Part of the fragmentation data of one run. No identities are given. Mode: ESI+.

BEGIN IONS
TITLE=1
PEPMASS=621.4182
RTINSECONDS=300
621.4251 999
619.4030 537
561.2007 319
420.8850 269
420.8074 343
419.2288 456
392.8812 293
373.7874 237
363.3026 275
340.3710 275
338.1750 275
321.9687 237
319.2103 250
315.1021 231
269.9934 231
221.1467 312
199.9600 281
158.9569 287
END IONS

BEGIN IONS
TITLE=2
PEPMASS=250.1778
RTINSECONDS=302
248.2356 999
248.1333 311
221.0814 386
219.9346 339
216.9429 330
205.9884 405
191.0739 339
182.0916 405
181.1104 368
176.1276 302
175.1173 575
175.0936 377
150.1217 264
148.0753 311
132.8881 424
120.0789 264
109.1109 415
106.0637 537
END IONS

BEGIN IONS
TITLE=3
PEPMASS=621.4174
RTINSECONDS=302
621.4172 999
619.3978 345
444.8554 141
439.0559 158
430.9733 130
421.1420 155
417.4006 134
408.2489 200
382.0286 162
374.1258 151
368.9044 134
346.1160 134
331.3031 134
279.1153 148
278.2082 148
277.1820 218
276.8255 134
142.9351 172
END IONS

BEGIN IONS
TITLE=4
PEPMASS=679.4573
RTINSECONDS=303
679.4608 999
646.2944 81
593.9743 81
588.0034 103
584.5190 116
560.7812 101
483.7603 75
481.8709 78
466.7687 146
455.1708 83
414.2716 75
394.1052 81
388.9258 113
346.0533 101
263.0528 78
232.9049 103
203.0993 128
142.9471 113
END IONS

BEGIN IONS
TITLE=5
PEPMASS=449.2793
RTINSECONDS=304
449.2744 262
431.2669 237
408.2744 300
407.2681 522
391.2368 271
390.2381 600
371.2436 249
347.2423 168
331.2226 336
330.2185 999
237.1622 233
200.1449 190
184.1064 237
159.1150 181
157.1007 486
135.0888 408
133.0756 181
131.0827 224
END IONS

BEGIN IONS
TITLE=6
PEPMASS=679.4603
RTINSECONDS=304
679.4583 999
669.9349 29
639.7382 33
639.3707 42
567.3757 30
566.5084 29
565.1212 29
564.6671 28
557.8674 48
556.8242 36
534.3468 28
495.1608 28
484.0580 33
448.2796 34
409.1989 29
304.8801 32
298.8697 35
298.1510 29
END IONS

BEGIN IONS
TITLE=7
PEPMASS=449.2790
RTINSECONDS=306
407.2916 454
407.2612 626
330.2203 999
315.1904 424
309.8701 424
287.1196 424
263.1561 504
245.1171 444
209.1017 474
184.1037 494
157.1003 535
145.1089 525
140.0609 494
135.0931 525
131.0863 454
125.1079 484
105.0679 555
96.8753 444
END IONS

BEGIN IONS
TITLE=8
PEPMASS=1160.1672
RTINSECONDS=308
1034.1925 125
957.3290 125
944.2809 175
944.0025 451
902.9203 119
846.3759 114
816.5667 122
698.5225 105
684.8234 111
425.1839 128
349.2303 117
301.0901 114
261.1357 128
241.0953 114
240.1660 128
239.1615 999
239.1214 163
238.1652 128
END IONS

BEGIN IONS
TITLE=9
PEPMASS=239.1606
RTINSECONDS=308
209.1052 271
198.1263 472
184.1030 325
172.1146 349
171.1015 953
170.0917 999
169.0600 287
157.1078 349
156.0798 976
141.0591 318
140.0468 318
130.0673 387
128.9890 333
128.0323 480
124.9587 294
115.9406 302
109.0632 248
105.0699 472
END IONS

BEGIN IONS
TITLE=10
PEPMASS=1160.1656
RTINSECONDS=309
1001.3635 362
898.2543 393
876.6125 354
716.7086 378
704.6691 378
697.7697 378
664.3772 440
523.8441 362
421.0810 519
391.1235 354
243.0952 370
240.1590 629
239.2043 393
239.1610 999
237.1096 834
226.9502 409
221.9228 393
200.9435 409
END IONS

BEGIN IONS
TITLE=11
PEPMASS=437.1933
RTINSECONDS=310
437.1876 999
376.9803 315
346.9053 261
332.9973 230
324.8716 261
318.0520 246
310.0663 261
303.2036 277
280.1272 254
275.0634 315
247.9704 338
241.1043 254
236.1541 254
207.7922 307
169.0936 238
145.0513 284
130.0741 323
102.0841 384
END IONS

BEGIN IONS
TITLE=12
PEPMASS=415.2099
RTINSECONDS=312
354.2397 325
346.9575 262
332.2280 262
331.2238 452
325.1696 317
313.2007 333
301.1386 309
269.9183 357
262.7786 349
232.9232 389
228.0280 254
214.1262 230
211.8517 301
175.8901 341
120.0790 270
119.0845 999
117.0707 309
107.0872 389
END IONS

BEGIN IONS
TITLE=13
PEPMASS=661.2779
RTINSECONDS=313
546.9859 106
479.9939 125
445.0950 104
439.1902 106
438.1920 331
438.0142 102
437.2467 130
437.1918 999
369.8649 116
356.9344 118
351.0997 123
332.3294 132
303.1101 99
300.9827 123
290.3189 128
251.0484 102
237.1554 142
233.1175 106
END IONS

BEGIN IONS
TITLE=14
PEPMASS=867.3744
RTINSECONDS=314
455.1662 239
454.1697 475
453.1648 999
452.4359 40
442.9142 43
437.1837 41
360.1191 42
356.8856 41
315.6927 53
END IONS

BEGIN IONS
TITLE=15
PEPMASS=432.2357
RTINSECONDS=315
394.1249 470
307.2514 440
273.0272 460
259.0715 400
246.7621 470
214.0795 509
175.0411 579
160.0403 460
153.0291 599
147.0286 380
144.0212 410
136.0711 609
135.0758 999
133.0649 539
129.0523 470
119.0823 789
108.0864 420
107.0827 460
END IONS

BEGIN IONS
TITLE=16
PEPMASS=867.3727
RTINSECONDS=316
455.1671 162
454.1673 267
453.1654 999
437.2273 42
437.1898 72
415.8166 48
414.8795 42
237.8579 43
220.9218 41
106.9162 50
END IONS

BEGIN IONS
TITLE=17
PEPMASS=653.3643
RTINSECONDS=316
650.4148 86
559.6646 105
512.7876 109
505.8700 83
445.0657 93
438.2019 307
437.1898 999
436.7155 86
430.2962 88
426.8268 81
404.9221 83
352.9708 150
343.1344 95
324.8681 138
303.1284 86
249.8861 95
218.8970 76
133.9918 112
END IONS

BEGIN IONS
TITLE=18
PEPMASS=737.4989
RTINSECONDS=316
737.4908 999
703.9772 125
693.9528 179
621.3062 125
603.1730 122
516.7752 118
511.0763 118
495.2272 229
474.2334 125
453.1559 147
438.2081 333
437.1875 322
436.8653 122
425.2246 143
388.4240 204
386.9778 158
329.2488 175
132.9823 161
END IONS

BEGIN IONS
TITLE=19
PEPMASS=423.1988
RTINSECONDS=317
423.1974 999
325.0761 286
311.2029 232
305.1476 238
285.0054 238
252.8872 270
242.9064 243
238.8904 281
229.0540 281
227.9347 281
223.1253 238
204.9215 324
195.9052 259
182.9361 265
174.9568 248
170.0371 405
133.0603 232
99.0442 248
END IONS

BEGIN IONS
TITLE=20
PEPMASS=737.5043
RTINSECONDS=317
737.4991 999
699.5163 83
673.6129 97
641.1030 88
581.8559 123
545.3299 104
526.7637 112
517.8932 104
451.8137 90
451.0060 95
438.2016 116
437.2271 93
437.1931 138
300.0924 107
224.0181 88
195.1482 81
145.9180 109
128.9528 88
END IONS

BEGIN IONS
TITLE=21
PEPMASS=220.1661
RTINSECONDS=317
180.9065 999
152.9493 999
149.0142 919
144.0797 779
132.9960 699
108.9572 739
106.0597 939
105.0658 919
END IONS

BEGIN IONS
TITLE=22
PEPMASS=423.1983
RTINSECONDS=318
423.1952 999
421.2321 94
386.0777 113
341.2418 143
324.8537 116
321.8508 124
288.1119 92
258.9144 105
254.0089 97
235.0817 132
234.1336 97
195.1148 92
194.0293 124
191.1731 102
147.0961 124
145.0489 110
124.0792 92
75.8930 118
END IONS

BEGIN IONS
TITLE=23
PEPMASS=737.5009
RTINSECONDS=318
737.4990 999
698.7164 90
680.0806 71
679.3230 59
605.3942 61
587.0913 59
573.9180 59
550.8097 70
480.8271 65
479.1003 62
472.0166 61
437.1731 59
415.1876 59
397.2090 73
350.9170 68
303.1794 68
283.1234 58
123.1188 58
END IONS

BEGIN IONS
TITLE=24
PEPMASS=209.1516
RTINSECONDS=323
209.1533 999
196.1057 269
195.1230 237
194.1227 843
193.1204 275
184.0819 231
181.1045 256
180.1130 400
179.1048 524
165.0851 219
151.0719 319
135.1115 293
134.1069 356
133.1015 237
109.0631 331
107.0808 237
106.0699 300
105.0678 612
END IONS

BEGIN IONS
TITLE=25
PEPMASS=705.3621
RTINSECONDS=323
628.0363 98
564.7847 101
453.1301 106
438.1927 440
437.1875 999
429.9367 129
419.2365 104
401.1935 119
341.1717 114
325.1548 119
315.1971 127
303.1111 106
292.1582 104
291.1569 145
276.9249 109
244.8925 116
155.0636 127
115.0741 163
END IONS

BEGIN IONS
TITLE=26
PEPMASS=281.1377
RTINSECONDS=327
266.1444 373
250.8841 103
241.0268 355
233.0807 280
216.1256 327
204.0532 383
183.9063 327
172.1091 271
170.0940 336
167.9179 411
165.1643 140
165.1438 355
164.9342 383
151.9563 467
133.0624 999
105.0698 458
END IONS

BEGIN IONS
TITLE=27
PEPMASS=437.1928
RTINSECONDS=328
437.1976 999
402.8616 305
362.8471 314
350.8570 363
304.1225 380
303.1258 595
298.7936 355
293.3039 446
282.8854 347
264.3227 297
254.0816 339
253.1117 371
241.0732 438
238.0296 347
220.1264 363
213.8493 281
191.8450 297
50.0656 388
END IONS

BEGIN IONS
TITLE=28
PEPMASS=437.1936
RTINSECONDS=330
437.1966 999
413.0287 258
303.1185 438
286.8903 264
273.1094 298
249.0938 292
242.9871 292
234.9506 365
189.0159 258
177.0402 270
166.9214 359
149.0556 286
136.0990 253
134.0664 567
133.0638 612
122.9687 253
107.0873 314
105.0705 264
END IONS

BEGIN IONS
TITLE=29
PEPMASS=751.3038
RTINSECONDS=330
695.3533 333
603.4076 343
569.8104 404
563.0883 565
556.9415 394
538.7867 353
440.9930 343
438.1960 383
437.1886 999
435.1861 323
416.8562 343
404.1014 343
382.0172 464
368.9085 323
286.1827 343
279.0357 343
265.0354 555
189.0188 333
END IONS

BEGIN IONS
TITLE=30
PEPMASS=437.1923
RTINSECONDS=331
433.9785 728
418.8823 585
394.1880 742
389.1106 585
377.1736 614
356.8817 671
309.2502 671
305.1163 571
303.1182 999
294.8538 614
268.9935 685
205.0127 614
167.0422 685
151.0726 699
135.0745 728
133.0304 699
105.0680 699
101.9172 728
END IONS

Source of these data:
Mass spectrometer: maXis
Preparation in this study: Stock compounds (10 mM DMSO) pooled per row into methanol, diluted to 10 µM; Kinetex C18 column, 7 min water-acetonitrile gradient with 0.1% formic acid; Bruker maXis qTOF, positive ESI, data-dependent MS/MS.
Run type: standard
Extract: methanol
Dose: 10 µM
Title: NIH Pharmacologically Active Library
